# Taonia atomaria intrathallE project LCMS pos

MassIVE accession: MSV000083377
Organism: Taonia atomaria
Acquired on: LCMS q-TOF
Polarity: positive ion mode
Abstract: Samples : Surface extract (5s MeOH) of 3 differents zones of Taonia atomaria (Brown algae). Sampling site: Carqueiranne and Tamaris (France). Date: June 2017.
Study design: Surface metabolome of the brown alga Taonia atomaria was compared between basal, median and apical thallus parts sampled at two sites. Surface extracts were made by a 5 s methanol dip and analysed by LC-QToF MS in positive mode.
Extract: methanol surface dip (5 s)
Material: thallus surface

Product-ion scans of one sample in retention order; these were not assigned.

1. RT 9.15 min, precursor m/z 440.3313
109.1011 = 1000; 107.0854 = 958; 271.2417 = 765; 81.0694 = 743; 161.1326 = 689; 69.0704 = 688; 95.0850 = 676; 147.1177 = 625; 121.1008 = 614; 93.0694 = 603.

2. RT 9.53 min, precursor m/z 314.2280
132.0656 = 1000; 91.0543 = 501; 114.0549 = 474; 273.1857 = 216; 149.0235 = 189; 57.0693 = 150; 255.1750 = 131; 95.0861 = 85; 70.0648 = 72; 69.0695 = 67.

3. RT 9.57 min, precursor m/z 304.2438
111.1168 = 1000; 69.0697 = 972; 55.0540 = 121; 112.1204 = 95; 57.0698 = 73; 71.0486 = 68; 83.0853 = 61; 70.0733 = 56; 91.0539 = 44; 71.0858 = 43.

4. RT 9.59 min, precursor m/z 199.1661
69.0697 = 1000; 158.1539 = 221; 111.1176 = 202; 55.0541 = 192; 106.9915 = 71; 125.0030 = 47; 70.0727 = 43; 102.0914 = 38; 116.9764 = 34.

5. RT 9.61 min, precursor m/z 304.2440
69.0697 = 1000; 111.1168 = 887; 55.0541 = 107; 112.1203 = 67; 70.0731 = 62; 71.0490 = 62; 199.1697 = 45; 57.0697 = 42; 83.0855 = 39.

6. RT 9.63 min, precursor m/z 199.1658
69.0698 = 1000; 158.1539 = 177; 55.0541 = 162; 111.1169 = 126; 70.0729 = 78; 83.0857 = 70; 125.0031 = 58; 106.9911 = 45; 159.1573 = 39; 71.0483 = 37.

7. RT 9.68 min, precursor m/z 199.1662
69.0697 = 1000; 158.1536 = 461; 111.1165 = 171; 125.0019 = 122; 55.0543 = 113; 70.0732 = 105; 116.9763 = 77; 83.0859 = 60; 102.0903 = 60; 115.9633 = 52.

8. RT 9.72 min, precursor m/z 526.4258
89.0597 = 1000; 133.0857 = 939; 285.2419 = 583; 211.2058 = 489; 177.1123 = 313; 327.2006 = 307; 45.0334 = 206; 85.1012 = 163; 57.0696 = 157; 211.1925 = 90.

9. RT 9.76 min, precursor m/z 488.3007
427.2819 = 1000; 488.3079 = 993; 428.2869 = 288; 447.3468 = 127; 135.1161 = 95; 95.0859 = 73; 469.2904 = 64; 93.0707 = 54; 81.0690 = 48; 429.2886 = 43.

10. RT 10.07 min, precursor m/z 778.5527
778.5632 = 1000; 184.0732 = 170; 387.2865 = 19; 758.5942 = 14; 476.3384 = 13; 502.3549 = 13; 776.6102 = 13; 520.3585 = 13; 185.0762 = 12; 762.5903 = 10.

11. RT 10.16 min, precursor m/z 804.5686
804.5784 = 1000; 184.0734 = 55; 502.3528 = 26; 520.3628 = 20; 503.3567 = 9; 521.3669 = 8.

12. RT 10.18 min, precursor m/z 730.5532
730.5621 = 1000; 446.3474 = 9; 184.0730 = 9; 502.3539 = 9; 428.3378 = 7.
